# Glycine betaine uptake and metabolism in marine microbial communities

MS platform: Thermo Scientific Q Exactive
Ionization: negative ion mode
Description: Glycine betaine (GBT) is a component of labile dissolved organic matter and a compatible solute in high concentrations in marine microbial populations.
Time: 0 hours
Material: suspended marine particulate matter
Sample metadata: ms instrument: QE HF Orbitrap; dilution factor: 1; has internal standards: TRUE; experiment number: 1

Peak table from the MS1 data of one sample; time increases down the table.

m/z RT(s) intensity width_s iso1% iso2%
151.025 502 1.6e5 38 - -
173.046 502 1.2e5 11 - -
139.016 502 8.7e4 5 - -
155.910 503 8.4e5 23 - -
61.017 503 6.2e5 26 - -
61.026 503 1.6e5 8 - -
63.999 503 1.2e5 9 - -
135.894 505 3.4e5 35 - -
162.066 505 2.0e5 11 - -
107.024 505 1.6e5 6 - -
286.912 505 1.5e5 32 - -
72.008 505 1.4e5 17 - -
177.077 505 1.1e5 9 - -
65.013 506 4.2e5 12 - -
92.024 506 3.7e5 6 - -
99.019 506 2.1e5 17 - -
188.092 506 1.9e5 24 - -
74.961 506 1.2e5 30 - -
74.023 506 1.1e5 45 - -
270.798 506 9.7e4 10 - -
96.008 506 9.0e4 5 - -
227.901 507 1.5e5 18 - -
268.801 507 1.0e5 17 - -
133.886 508 1.7e5 40 - -
150.886 510 1.5e5 32 - -
129.091 510 1.4e5 67 - -
112.985 510 7.8e4 5 - -
132.867 511 9.0e5 64 - -
136.862 511 3.3e5 81 - -
169.097 511 1.0e5 17 - -
152.883 512 1.5e5 33 - -
61.005 512 1.5e5 27 - -
60.974 512 1.0e5 7 - -
259.936 512 8.3e4 6 - -
144.869 512 3.9e5 36 - -
60.957 512 2.3e5 15 - -
102.055 512 9.2e4 8 - -
180.859 513 1.3e5 39 - -
231.124 513 1.1e5 10 - -
96.921 514 2.3e5 47 - -
178.858 514 1.1e5 14 - -
232.924 514 8.1e4 26 - -
348.870 514 6.3e4 11 - -
61.002 515 5.9e5 5 - -
257.939 515 1.7e5 32 - -
210.842 516 7.6e4 11 - -
63.999 517 1.0e5 6 - -
72.008 517 9.0e4 30 - -
145.051 518 6.9e5 4 - -
60.869 518 5.0e5 6 - -
118.040 518 5.0e5 5 - -
131.035 518 4.7e5 4 - -
120.056 518 4.1e5 4 - -
130.040 518 3.9e5 5 - -
121.051 518 3.9e5 5 - -
171.067 518 3.2e5 4 - -
198.078 518 1.7e5 7 - -
162.066 518 1.2e5 11 - -
138.066 518 1.1e5 23 - -
87.019 518 7.9e4 5 - -
60.983 519 8.5e5 20 - -
81.045 519 1.3e5 20 - -
210.059 519 9.8e4 20 - -
227.903 520 1.3e5 26 - -
61.027 522 1.7e5 17 - -
205.159 522 1.1e5 15 - -
284.268 523 7.5e4 21 - -
87.019 524 6.4e4 16 - -
189.016 525 3.9e5 12 - -
191.013 525 1.7e5 10 - -
248.053 525 1.6e5 75 - -
268.801 525 5.4e4 11 - -
61.017 526 3.1e5 15 - -
150.041 526 2.7e5 13 - -
136.012 526 1.8e5 10 - -
137.891 526 7.7e4 18 - -
131.035 526 3.6e5 4 - -
136.051 526 3.0e5 9 - -
171.067 526 2.9e5 6 - -
122.035 526 1.7e5 13 - -
189.077 526 1.3e5 8 - -
111.055 526 1.3e5 14 - -
146.071 526 1.1e5 7 - -
144.056 526 1.1e5 6 - -
121.040 526 1.1e5 9 - -
177.077 526 9.5e4 7 - -
115.039 526 9.0e4 45 - -
239.106 526 8.1e4 4 - -
141.000 526 7.2e4 18 - -
239.113 526 5.6e4 8 - -
61.001 527 6.7e5 8 - -
154.042 528 1.1e5 15 - -
196.064 530 9.7e4 58 - -
100.052 530 6.4e4 7 - -
348.870 530 6.0e4 33 - -
201.113 531 1.7e5 14 - -
114.935 532 2.1e5 49 - -
169.097 532 5.3e4 23 - -
111.019 533 1.1e5 32 - -
164.034 533 7.7e4 12 - -
174.860 533 6.0e4 18 - -
128.034 533 5.7e4 15 - -
177.859 534 6.8e4 6 - -
60.983 535 6.3e5 20 - -
102.055 535 5.3e4 21 - -
83.024 536 9.1e5 17 - -
134.864 536 6.0e5 93 - -
144.056 536 6.3e4 5 - -
60.979 537 1.9e5 7 - -
92.049 537 8.0e4 5 - -
138.022 537 5.3e4 6 - -
90.970 538 6.9e4 12 - -
256.059 538 5.8e4 7 - -
156.997 538 1.2e5 22 - -
61.005 538 8.5e4 12 - -
157.011 538 5.8e4 6 - -
117.018 538 5.2e4 13 - -
152.001 540 2.2e5 31 - -
246.057 541 3.3e5 75 - -
96.976 542 1.1e5 30 - -
177.077 542 6.8e4 4 - -
214.080 542 4.6e4 12 - -
60.967 545 5.3e5 5 - -
61.017 545 2.9e5 15 - -
210.931 546 5.3e4 22 - -
123.008 546 5.1e4 27 - -
210.059 548 5.5e4 7 - -
176.858 548 4.3e4 8 - -
61.001 549 4.2e5 6 - -
152.995 549 2.0e5 12 - -
111.926 549 5.4e4 7 - -
125.899 549 4.8e4 32 - -
127.014 549 3.5e4 6 - -
145.051 550 8.6e5 6 - -
131.035 550 5.6e5 4 - -
130.040 550 4.4e5 4 - -
92.024 550 4.2e5 5 - -
134.035 550 4.0e5 6 - -
157.051 550 3.8e5 4 - -
121.051 550 3.7e5 7 - -
133.051 550 3.5e5 4 - -
163.062 550 3.2e5 6 - -
136.051 550 3.1e5 7 - -
148.051 550 3.0e5 6 - -
118.040 550 3.0e5 6 - -
159.067 550 2.9e5 4 - -
65.013 550 2.8e5 4 - -
186.078 550 2.7e5 4 - -
122.035 550 2.5e5 4 - -
147.067 550 2.5e5 4 - -
175.062 550 2.3e5 6 - -
110.035 550 2.3e5 6 - -
66.008 550 2.2e5 6 - -
107.024 550 2.2e5 6 - -
198.078 550 2.0e5 4 - -
93.008 550 2.0e5 5 - -
105.045 550 2.0e5 4 - -
68.013 550 1.8e5 8 - -
173.081 550 1.7e5 14 - -
108.019 550 1.7e5 10 - -
82.029 550 1.7e5 7 - -
189.077 550 1.6e5 4 - -
144.056 550 1.6e5 4 - -
90.009 550 1.6e5 4 - -
65.997 550 1.6e5 18 - -
162.066 550 1.5e5 6 - -
149.046 550 1.4e5 8 - -
177.077 550 1.4e5 6 - -
172.062 550 1.3e5 4 - -
146.071 550 1.3e5 4 - -
125.035 550 1.2e5 9 - -
213.088 550 1.2e5 6 - -
116.024 550 1.2e5 11 - -
187.062 550 1.2e5 5 - -
202.073 550 1.2e5 4 - -
161.046 550 1.1e5 6 - -
160.051 550 1.1e5 5 - -
161.082 550 1.0e5 6 - -
172.027 550 1.0e5 9 - -
137.035 550 9.6e4 8 - -
152.046 550 9.5e4 7 - -
121.040 550 9.4e4 5 - -
190.073 550 9.1e4 6 - -
96.008 550 8.7e4 14 - -
89.013 550 8.3e4 8 - -
133.040 550 8.1e4 5 - -
186.043 550 7.4e4 22 - -
239.106 550 7.3e4 24 - -
216.089 550 7.1e4 10 - -
84.019 550 7.0e4 6 - -
80.024 550 6.8e4 6 - -
164.046 550 6.8e4 8 - -
94.004 550 6.2e4 6 - -
115.014 550 5.9e4 13 - -
191.057 550 5.6e4 10 - -
97.040 550 5.5e4 17 - -
129.055 550 5.1e4 19 - -
128.034 550 5.0e4 12 - -
96.056 550 4.7e4 20 - -
96.921 550 2.0e5 14 - -
